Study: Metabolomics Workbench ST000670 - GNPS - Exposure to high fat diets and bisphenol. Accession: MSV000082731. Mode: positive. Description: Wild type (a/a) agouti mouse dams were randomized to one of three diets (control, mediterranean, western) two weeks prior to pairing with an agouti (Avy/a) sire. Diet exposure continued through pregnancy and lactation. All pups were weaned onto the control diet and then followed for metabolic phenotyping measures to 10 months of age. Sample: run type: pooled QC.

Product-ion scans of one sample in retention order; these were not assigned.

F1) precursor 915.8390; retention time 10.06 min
[88.1132 102]
[601.5176 40]
[602.5187 60]
[603.5334 748]
[604.5376 1000]
[615.4958 40]
[616.5009 48]
[897.7523 32]
[898.7534 269]

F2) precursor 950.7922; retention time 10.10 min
[493.3867 76]
[509.3814 30]
[603.5315 42]
[619.5232 20]
[774.6591 23]
[925.7230 1000]
[925.7955 217]
[950.7961 925]

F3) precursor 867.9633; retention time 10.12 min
[533.4556 163]
[535.4697 483]
[537.4892 277]
[547.4701 148]
[559.4697 303]
[561.4858 276]
[573.4838 415]
[575.5020 387]
[587.5029 132]
[832.7358 1000]

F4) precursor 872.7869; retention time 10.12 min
[573.4836 296]
[574.4894 490]
[575.4962 886]
[576.5054 749]
[577.5089 812]
[598.4903 549]
[599.4946 754]
[600.5051 146]
[601.5084 181]
[855.7335 1000]

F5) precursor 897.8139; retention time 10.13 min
[261.2212 67]
[597.4863 383]
[598.4893 617]
[599.5004 692]
[600.5034 945]
[601.5176 435]
[602.5196 617]
[862.7350 142]
[880.7427 1000]
[894.8936 71]

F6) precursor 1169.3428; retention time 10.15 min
[239.0947 47]
[299.0611 77]
[355.0700 186]
[359.0282 49]
[429.0885 217]
[503.1067 58]
[1111.2866 33]
[1128.3156 1000]
[1129.3186 60]
[1169.3357 400]

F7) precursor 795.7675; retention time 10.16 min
[495.4402 600]
[496.4437 754]
[521.4558 713]
[522.4594 1000]
[523.4705 189]
[524.4744 287]
[549.4862 330]
[550.4905 556]
[577.5178 329]
[578.5218 659]

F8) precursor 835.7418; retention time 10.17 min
[239.2362 44]
[519.4415 47]
[521.4542 703]
[523.4684 839]
[547.4699 1000]
[549.4850 512]
[575.5004 914]
[577.5142 255]
[603.5323 317]
[835.7392 845]

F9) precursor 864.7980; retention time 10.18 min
[88.1129 202]
[551.5004 109]
[559.4688 126]
[561.4843 364]
[563.4996 182]
[577.5151 154]
[599.5021 205]
[601.5182 174]
[858.7507 443]
[864.7889 1000]

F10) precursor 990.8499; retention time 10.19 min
[88.1126 96]
[551.5003 142]
[577.5155 126]
[605.5459 39]
[847.7276 34]
[858.7629 37]
[864.7109 1000]
[864.7879 707]
[973.6724 65]
[990.8412 630]

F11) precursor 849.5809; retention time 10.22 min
[549.4816 1000]
[550.4870 944]
[551.4938 995]
[552.4965 653]
[575.4957 973]
[576.4999 795]
[577.5090 582]
[578.5123 469]
[603.5244 502]
[604.5279 441]

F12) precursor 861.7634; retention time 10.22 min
[549.4792 135]
[550.4851 201]
[551.4930 220]
[552.4959 163]
[575.4932 165]
[576.4990 173]
[577.5093 123]
[603.5253 126]
[849.7611 350]
[861.7545 1000]

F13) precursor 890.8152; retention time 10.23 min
[88.1129 153]
[577.5153 151]
[579.5321 195]
[587.5017 104]
[589.5167 97]
[599.5010 61]
[867.7442 61]
[873.7481 54]
[884.7667 323]
[890.8073 1000]

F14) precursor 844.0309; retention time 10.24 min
[184.0720 92]
[481.4250 90]
[495.4376 157]
[509.4539 786]
[523.4722 489]
[537.4880 438]
[551.5038 79]
[565.5164 165]
[782.5667 373]
[782.7191 1000]

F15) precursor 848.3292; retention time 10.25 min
[548.4754 494]
[549.4836 665]
[550.4908 997]
[551.4955 684]
[574.4907 1000]
[575.4965 893]
[576.5054 643]
[577.5093 434]
[602.5216 424]
[603.5250 334]

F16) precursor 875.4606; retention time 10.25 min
[575.4970 327]
[576.5042 744]
[577.5084 1000]
[578.5123 626]
[600.5056 330]
[601.5090 635]
[602.5135 485]
[603.5240 142]
[851.7073 279]
[858.7509 530]

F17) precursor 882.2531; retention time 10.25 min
[575.4964 287]
[576.5028 661]
[577.5086 1000]
[578.5111 777]
[600.5058 307]
[601.5087 546]
[602.5120 510]
[603.5233 125]
[858.7502 246]
[875.7757 458]

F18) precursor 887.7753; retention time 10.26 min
[59.0628 83]
[576.5042 89]
[577.5074 162]
[578.5110 135]
[601.5065 115]
[602.5133 80]
[875.7731 127]
[882.2723 79]
[882.7563 287]
[887.7754 1000]

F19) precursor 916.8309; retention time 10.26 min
[88.1134 212]
[601.5112 20]
[603.5349 56]
[605.5467 176]
[617.5107 9]
[881.7490 11]
[882.7531 21]
[887.7753 131]
[899.7690 34]
[916.8256 1000]

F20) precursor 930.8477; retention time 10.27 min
[102.1288 261]
[601.5161 80]
[602.5195 210]
[603.5256 234]
[625.5103 133]
[626.5237 79]
[627.5231 86]
[907.7610 140]
[924.7877 775]
[930.8413 1000]

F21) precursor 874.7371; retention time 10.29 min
[574.4903 301]
[575.4974 781]
[576.5044 860]
[577.5082 1000]
[578.5204 285]
[579.5239 273]
[599.5014 314]
[600.5051 715]
[601.5082 880]
[857.7480 715]

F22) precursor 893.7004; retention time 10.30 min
[877.7247 106]
[879.7307 1000]
[893.6979 417]

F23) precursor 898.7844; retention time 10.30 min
[263.2364 111]
[575.5010 210]
[599.4981 1000]
[601.5134 938]
[603.5286 309]
[625.5164 217]
[863.7454 203]
[881.7521 981]
[895.9053 103]
[898.7777 696]

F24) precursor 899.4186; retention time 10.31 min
[599.4991 837]
[600.5032 593]
[601.5141 1000]
[602.5182 634]
[603.5335 265]
[604.5345 244]
[626.5211 98]
[864.7498 113]
[881.7565 163]
[882.7570 710]

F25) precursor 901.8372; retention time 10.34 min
[597.8621 267]
[600.5043 393]
[601.5100 803]
[602.5162 1000]
[603.5249 857]
[604.5294 785]
[605.5389 257]
[606.5422 192]
[613.8904 141]
[884.7665 867]

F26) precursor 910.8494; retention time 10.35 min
[563.5001 164]
[577.5140 148]
[589.5162 1000]
[591.5305 205]
[611.5002 211]
[613.5143 185]
[623.4997 236]
[892.8431 803]
[893.7532 415]
[901.7911 182]

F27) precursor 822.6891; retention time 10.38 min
[239.2374 38]
[521.4563 156]
[523.4691 1000]
[549.4850 856]
[551.0179 67]
[551.5018 396]
[577.5161 738]
[605.5495 104]
[805.7266 65]
[820.1190 47]

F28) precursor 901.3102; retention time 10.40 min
[577.5156 291]
[578.5213 763]
[579.5248 1000]
[580.5269 393]
[600.5052 233]
[601.5125 453]
[602.5181 352]
[627.5240 372]
[884.7679 405]
[891.7372 728]

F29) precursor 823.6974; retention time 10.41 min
[522.4590 63]
[523.4717 392]
[524.4750 649]
[549.4873 521]
[550.4901 1000]
[551.5018 121]
[552.5062 246]
[577.5186 253]
[578.5218 601]
[606.5529 51]

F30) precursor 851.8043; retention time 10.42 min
[549.4855 309]
[550.4911 235]
[551.4974 666]
[552.5009 448]
[553.5101 293]
[554.5129 212]
[575.5013 473]
[576.5066 384]
[577.5118 1000]
[578.5146 721]

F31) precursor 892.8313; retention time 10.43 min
[88.1129 247]
[587.5033 242]
[589.5179 471]
[591.5356 146]
[599.5029 317]
[601.5176 176]
[868.8409 165]
[869.7571 160]
[886.7833 1000]
[892.8289 992]

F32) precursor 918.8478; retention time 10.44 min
[88.1135 68]
[612.8848 63]
[613.8906 1000]
[614.8948 753]
[615.8979 39]
[906.7576 41]
[918.8451 248]

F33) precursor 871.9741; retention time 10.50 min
[184.0727 119]
[421.2048 149]
[477.2582 103]
[533.3359 35]
[575.4947 65]
[575.5151 49]
[599.5101 102]
[601.5170 796]
[785.6049 1000]
[785.6473 147]

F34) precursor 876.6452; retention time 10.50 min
[575.5022 352]
[576.5056 876]
[577.5099 1000]
[578.5204 808]
[579.5238 784]
[601.5183 291]
[602.5211 901]
[603.5241 965]
[605.5399 102]
[859.7643 296]

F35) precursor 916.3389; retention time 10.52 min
[610.8714 47]
[611.8777 520]
[612.8849 461]
[613.8900 163]
[614.8929 18]
[916.3362 1000]

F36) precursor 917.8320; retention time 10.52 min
[611.8765 62]
[612.8833 257]
[613.8889 1000]
[614.8942 95]
[917.8238 47]

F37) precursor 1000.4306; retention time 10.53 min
[88.1125 22]
[102.1278 48]
[895.8585 32]
[958.7806 72]
[958.8725 1000]
[959.3652 28]
[959.3873 25]
[1000.4271 231]

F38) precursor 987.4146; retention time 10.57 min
[88.1135 39]
[829.7213 36]
[905.7474 51]
[905.7767 31]
[976.8292 202]
[984.7178 85]
[984.7977 47]
[984.8923 1000]
[985.4103 28]
[987.4185 182]

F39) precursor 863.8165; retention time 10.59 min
[563.5007 924]
[564.5054 1000]
[565.5169 534]
[566.5212 545]
[575.5005 429]
[576.5047 525]
[577.5159 430]
[578.5211 460]
[589.5166 820]
[590.5209 936]

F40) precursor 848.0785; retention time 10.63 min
[523.4683 120]
[551.5006 1000]
[579.5294 112]
[824.7653 165]

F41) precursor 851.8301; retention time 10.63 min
[549.4845 69]
[550.4879 128]
[551.4989 637]
[552.5016 806]
[577.5137 842]
[578.5171 1000]
[580.5314 58]
[606.5510 76]
[834.7573 50]
[849.0541 42]

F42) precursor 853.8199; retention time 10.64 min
[550.4886 55]
[551.5000 291]
[552.5042 616]
[553.5076 391]
[554.5107 269]
[577.5165 387]
[578.5197 1000]
[579.5241 762]
[580.5275 638]
[606.5514 28]

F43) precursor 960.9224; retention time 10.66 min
[102.1292 1000]
[946.8749 588]

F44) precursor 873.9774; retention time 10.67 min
[369.3510 196]
[385.3076 56]
[575.4999 193]
[576.5064 85]
[577.5210 1000]
[600.5045 132]
[601.5182 146]
[673.5920 588]
[786.6032 208]
[856.7449 83]

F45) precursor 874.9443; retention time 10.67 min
[575.5013 1000]
[576.5073 114]
[577.5162 913]
[578.5156 39]
[600.5078 63]
[601.5173 964]
[602.5216 42]
[603.5350 123]
[673.5864 125]
[857.7585 90]

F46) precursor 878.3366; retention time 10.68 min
[575.5028 71]
[576.5073 159]
[577.5168 685]
[578.5204 1000]
[579.5247 576]
[580.5370 137]
[581.5409 71]
[603.5343 372]
[604.5372 867]
[605.5411 427]

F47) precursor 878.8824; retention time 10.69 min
[576.5066 186]
[577.5151 539]
[578.5198 1000]
[579.5232 997]
[580.5362 169]
[581.5402 165]
[603.5339 237]
[604.5366 751]
[605.5393 836]
[861.7812 84]

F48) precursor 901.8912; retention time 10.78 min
[563.5011 311]
[565.5182 872]
[577.5162 889]
[591.5332 970]
[601.5172 274]
[602.5195 259]
[603.5322 523]
[604.5355 193]
[605.5495 321]
[864.7977 1000]

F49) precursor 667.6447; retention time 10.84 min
[147.1168 25]
[161.1323 28]
[369.3517 723]
[370.3552 1000]

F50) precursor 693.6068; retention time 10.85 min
[147.1167 24]
[161.1320 28]
[243.2106 21]
[369.3515 873]
[370.3551 1000]

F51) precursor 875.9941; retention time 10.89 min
[551.5021 570]
[575.5030 108]
[576.5048 174]
[577.5175 274]
[578.5192 174]
[579.5334 1000]
[601.5157 93]
[602.5204 187]
[603.5331 117]
[852.7968 287]

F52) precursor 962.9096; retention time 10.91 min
[88.1123 32]
[102.1287 193]
[738.6418 27]
[739.6484 60]
[883.7716 66]
[945.8132 51]
[948.8876 910]
[962.9039 1000]

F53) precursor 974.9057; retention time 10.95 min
[88.1136 148]
[575.5016 57]
[577.5149 54]
[603.5320 801]
[605.5477 1000]
[607.5627 222]
[631.5605 103]
[873.7784 24]
[904.8320 108]
[974.9033 998]

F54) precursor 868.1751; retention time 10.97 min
[253.2525 29]
[578.6801 26]
[579.5302 877]
[580.5339 1000]
[581.5389 254]
[582.1113 31]
[865.0314 26]

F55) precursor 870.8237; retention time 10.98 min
[253.2516 25]
[579.5316 469]
[580.5355 877]
[581.5391 421]
[582.5421 427]
[583.5450 262]
[870.8253 1000]

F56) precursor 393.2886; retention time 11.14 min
[121.0313 26]
[149.0229 1000]
[150.0265 100]
[151.0284 55]
[167.0331 75]
[209.0807 22]
[279.1609 46]
[391.2816 125]
[393.2881 43]

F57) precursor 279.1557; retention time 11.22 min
[98.9760 676]
[116.9862 255]
[134.9950 218]
[149.0236 1000]
[159.0327 243]
[177.0056 336]
[177.0419 537]
[195.0175 454]
[195.0538 341]
[219.0542 253]

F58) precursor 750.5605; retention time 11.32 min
[88.1121 150]
[369.3507 470]
[397.3828 663]
[478.3878 164]
[515.4063 288]
[581.5416 152]
[696.4737 103]
[696.5709 297]
[696.6603 187]
[750.5541 1000]

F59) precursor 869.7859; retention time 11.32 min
[369.3524 56]
[397.3787 108]
[478.3777 81]
[515.4053 55]
[581.5428 43]
[582.5386 43]
[696.5762 90]
[750.5534 562]
[750.6417 56]
[869.7872 1000]

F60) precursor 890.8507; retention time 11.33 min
[577.5167 729]
[589.5536 135]
[591.5671 438]
[593.5822 375]
[603.5315 536]
[617.5845 365]
[869.7910 102]
[873.8228 94]
[876.7936 1000]
[890.8467 775]
